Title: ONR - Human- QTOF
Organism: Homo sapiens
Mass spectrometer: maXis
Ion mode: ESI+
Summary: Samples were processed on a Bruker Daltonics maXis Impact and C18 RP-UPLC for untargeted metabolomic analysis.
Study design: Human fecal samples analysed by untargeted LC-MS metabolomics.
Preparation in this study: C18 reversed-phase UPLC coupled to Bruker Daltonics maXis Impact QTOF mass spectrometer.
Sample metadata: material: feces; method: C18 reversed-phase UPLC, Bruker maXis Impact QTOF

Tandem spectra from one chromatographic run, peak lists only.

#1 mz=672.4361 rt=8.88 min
672.4349	100
628.4080	1
669.4366	1
133.0844	1
177.1136	1
670.4648	1
89.0579	1

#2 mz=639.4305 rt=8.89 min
606.3972	100
606.8944	60
636.3992	32
283.2606	30
607.3989	28
311.2958	22
637.4111	20
635.8951	16
177.1102	14
289.1621	12
284.2633	12
133.0835	11
144.0760	11
636.9102	9
607.9012	8
333.1883	7
89.0591	6
197.0737	6
312.2929	5

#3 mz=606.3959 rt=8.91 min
606.3951	100
603.4457	7
604.4481	3
133.0835	1

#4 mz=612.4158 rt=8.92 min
612.4133	100
283.2617	12
609.4353	10
584.3834	10
610.4153	8
317.1683	7
584.8843	6
140.0658	5
610.5194	5
269.1337	5
389.1690	5
610.4791	4
284.2693	4
223.0924	4
133.0808	3
315.0989	3
195.0979	3
609.3572	3
209.0797	3
179.0686	3
235.1283	3
610.5754	3
123.0401	3
255.2319	3
197.0782	3
138.0554	2
359.2142	2
313.1995	2
237.1104	2
139.0309	2
315.1549	2
81.0687	2
166.1205	2
267.1426	2

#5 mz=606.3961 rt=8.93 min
606.3953	100
603.4437	6
604.4488	3
177.1114	1
140.0662	1
133.0843	1

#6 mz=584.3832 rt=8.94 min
584.3828	100
133.0854	2
89.0595	1
581.3835	1
140.0659	1
582.4038	1

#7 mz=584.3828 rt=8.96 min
584.3817	100
133.0847	1
581.3987	1
582.3698	1

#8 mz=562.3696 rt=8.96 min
562.3688	100
559.4189	7
282.2780	4
560.4258	3
310.3090	3
133.0846	1
327.3354	1
560.3594	1
89.0609	1
120.9643	1
299.3015	1
281.2917	1

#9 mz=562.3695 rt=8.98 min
562.3690	100
559.4192	5
282.2771	3
310.3119	3
560.1282	2
560.4206	2
559.1325	2
327.3358	1
144.0752	1
120.9662	1
281.2932	1
560.3648	1
299.3007	1
89.0592	1

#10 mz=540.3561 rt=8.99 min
540.3552	100
142.0245	3
537.2793	2
355.0649	1
89.0591	1
133.0842	1
537.3371	1
538.2948	1
285.0099	1
356.0710	1
223.0609	1
144.0774	1
225.0451	1
299.0600	1

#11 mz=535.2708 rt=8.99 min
535.2703	100
507.2747	9
447.2158	7
355.0691	5
533.3804	5
533.3475	4
435.2570	3
299.0613	3
508.2774	3
223.0634	3
285.0080	3
225.0416	2
532.3576	2
463.2766	2
533.2548	2
506.2314	2
266.9947	2
509.2881	2
142.0229	2
177.1092	1
434.2485	1
461.2434	1
436.2568	1
533.4987	1
433.1995	1
532.4064	1
144.0716	1
448.2236	1
359.0260	1
533.4400	1
520.2455	1
133.0822	1
209.0813	1
356.0675	1
282.2760	1
73.0434	1

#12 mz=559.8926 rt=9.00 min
558.3343	100
120.9632	77
166.0843	64
557.3857	64
557.2473	60
557.3462	58
133.0834	56
195.0936	51
207.1336	48
138.0646	46
377.2122	44
261.1450	44
281.1367	42
557.3051	38

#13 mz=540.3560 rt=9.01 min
540.3552	100
142.0264	4
537.2788	4
355.0703	2
538.2890	2
299.0573	1
133.0857	1
223.0632	1
225.0385	1
285.0107	1
286.0093	1
89.0586	1
538.5235	1
356.0714	1
357.0729	1
300.0680	1
538.3830	1
537.3428	1
147.1158	1
525.2944	1
281.0494	1
537.3836	1
207.0328	1
509.2870	1
538.5937	1
237.1119	1

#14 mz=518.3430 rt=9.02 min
518.3422	100
515.3905	5
515.3439	3
516.3985	2
516.3385	1
89.0581	1
185.1283	1
133.0833	1
299.0608	1
111.0698	1
123.0415	1
337.2780	1
144.0792	1
399.2852	1
102.0650	1
175.0937	1

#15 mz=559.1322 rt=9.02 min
559.1315	100
557.3853	14
357.0713	8
164.0071	7
519.3044	7
411.3525	7
124.0773	6
267.1206	6
285.0092	6
181.0837	5
557.3431	5
556.3940	5
348.2531	4
347.2554	4
216.9245	4

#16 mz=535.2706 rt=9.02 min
535.2704	100
507.2739	10
355.0647	8
285.0100	6
299.0628	6
533.3789	6
447.2101	5
533.3470	5
223.0633	5
508.2785	4
225.0424	4
266.9995	3
533.2559	3
436.2607	3
356.0622	3
434.2423	2
506.2365	2
235.1319	2
435.2544	2
142.0273	2
463.2852	2
532.3496	2
433.2341	2
493.3232	2
448.2230	2
433.2034	2
226.0393	2
282.2796	2
479.3132	1
193.0803	1
533.4921	1
73.0472	1
255.2137	1
300.0623	1

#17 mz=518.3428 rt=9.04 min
518.3423	100
515.3936	5
516.3409	4
516.3823	3
515.3367	2
123.0400	1
140.0666	1
195.0999	1
399.2759	1
144.0749	1
133.0853	1
89.0591	1
135.1133	1
515.2955	1
147.0630	1
166.0534	1

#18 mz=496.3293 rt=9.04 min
496.3282	100
493.3202	3
494.5646	2
133.0875	2
177.0857	2
494.3429	1
89.0583	1
181.0779	1
124.0816	1

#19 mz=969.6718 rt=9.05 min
969.6693	100
967.6114	2
967.6892	2
967.5657	2
587.5677	1
966.6010	1

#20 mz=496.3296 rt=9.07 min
496.3279	100
493.3474	8
494.5674	7
494.3670	3
123.0380	3
193.0818	2
261.1416	2
179.1018	2
237.1050	2

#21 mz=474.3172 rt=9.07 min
474.3160	100
471.3640	9
349.2678	7
472.3563	5
107.0846	4
89.0563	4
193.0812	4
471.4497	3
111.1168	3

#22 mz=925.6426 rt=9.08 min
925.6436	100
923.6508	2
922.0103	2
923.5801	2
922.6225	1
487.3556	1

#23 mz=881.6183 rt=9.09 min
881.6180	100
878.5816	1
879.6381	1
879.5948	1
879.5423	1
878.6407	1

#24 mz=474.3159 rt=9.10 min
474.3164	100
471.3663	9
223.0943	8
307.1077	7
472.3552	7
195.0987	7
349.2680	6
107.0853	6
179.0657	6

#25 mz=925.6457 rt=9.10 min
925.6439	100
923.6132	5
922.5955	3
923.0136	2
922.0268	2
923.5544	2

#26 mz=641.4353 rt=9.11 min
641.4345	100
283.2628	5
311.2976	4
639.4174	4
638.6147	3
638.4171	2
447.2880	1
197.0771	1
497.3903	1
571.3983	1
305.1630	1
367.2483	1

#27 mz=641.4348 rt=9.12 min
641.4336	100
283.2639	5
311.2968	5
639.4507	4
638.4343	3
639.6172	2
123.0441	2
638.6045	2
135.1151	2
312.2972	2
234.1142	1
638.4853	1
339.1947	1
284.2574	1
639.3513	1
239.0862	1
638.9298	1
639.4036	1
317.1706	1
391.3197	1

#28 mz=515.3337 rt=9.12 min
515.3348	100
513.3517	10
512.5025	5
237.1076	5
317.1724	4
123.0396	4
283.2647	3
256.2622	3
319.2272	3
512.4612	3
425.2107	2
209.0748	2

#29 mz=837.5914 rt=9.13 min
837.5900	100
835.5233	3
834.5668	2
195.1007	1
835.4431	1

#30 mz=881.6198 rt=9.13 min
881.6172	100
879.5201	7
879.5707	5
327.2272	3
521.3495	3
878.5432	3

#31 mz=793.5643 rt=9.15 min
793.5665	100
790.5715	7
791.5108	5
791.5675	4
789.5593	2
249.1470	1
121.0990	1
197.0810	1
239.0879	1
389.3033	1

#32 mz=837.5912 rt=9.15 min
837.5916	100
835.5663	11
834.4899	4
835.4973	4
834.5693	3

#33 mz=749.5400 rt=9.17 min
749.5412	100
357.2782	17
747.4905	6
358.2824	5
339.2668	2
746.4957	2
261.1853	2
121.0991	2
181.0742	2
659.4402	2
226.9469	2
215.1753	2
123.0400	2
223.0958	2
216.1765	2

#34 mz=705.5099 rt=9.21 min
705.5114	100
703.4725	10
184.0712	5
542.4447	4
540.4595	4
702.4352	3
165.1251	3
209.0741	2

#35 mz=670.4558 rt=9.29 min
670.4557	100
667.4424	3
311.2899	3
526.5013	2
668.6489	2
667.6361	2
357.2796	2
668.4700	2
668.3975	2
667.0798	2
95.0840	1
333.1692	1
209.0776	1

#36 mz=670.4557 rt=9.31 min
670.4547	100
311.2944	3
667.4509	3
667.4237	2
283.2628	2
526.5157	2
387.2424	1
668.4548	1
137.0625	1
525.5050	1
300.2919	1
652.5746	1
312.2924	1
668.5130	1
667.6472	1
667.3640	1
90.9807	1

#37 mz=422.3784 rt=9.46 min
422.3781	100
420.3139	3
133.1029	3
135.1169	2
321.1448	2
170.1527	2

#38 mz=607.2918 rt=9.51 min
607.2917	100
547.2692	18
548.2730	11
605.4061	8
604.4360	3
461.2359	2
283.2654	2
473.2340	1
209.0763	1
462.2465	1
605.3195	1
575.2577	1
549.2780	1
460.2230	1
184.8892	1
203.1030	1
123.0409	1
309.1236	1
605.5288	1
579.3074	1
181.0810	1
223.0921	1
505.2333	1
519.2595	1
449.3193	1
83.0080	1
177.0857	1
307.1877	1
546.4534	1

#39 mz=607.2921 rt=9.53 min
607.2920	100
547.2715	25
605.4062	18
548.2719	9
604.4432	5
460.2278	5
461.2384	3
604.3662	2
575.2641	2
283.2655	2
123.0400	2
255.2277	2
165.0872	2
462.2473	2
549.2837	2
487.2470	2
269.1418	2
237.1121	1
459.2209	1
329.2468	1
506.2660	1
579.3233	1
183.0620	1
317.2102	1
587.3930	1
179.0615	1
167.0694	1
519.2590	1
197.0798	1
209.1128	1
109.0978	1
137.0560	1
140.0640	1
119.0837	1
223.0894	1
349.1908	1

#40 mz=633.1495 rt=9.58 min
633.1498	100
631.4518	6
357.0670	4
630.4719	4
358.0705	3
287.0105	3
123.0413	3
225.0643	2
227.0381	2
299.0594	2
355.0673	2
356.0741	2
630.4024	2
223.0615	2
223.0943	2
598.3950	2
109.0988	1
347.1370	1
281.0522	1
493.3515	1
361.0284	1
349.1555	1
304.0224	1
285.0064	1
226.0556	1
329.2392	1
197.0809	1
360.0262	1
487.3156	1
179.0656	1
255.1205	1
343.0210	1
375.0768	1
599.4091	1
475.3336	1
300.0651	1
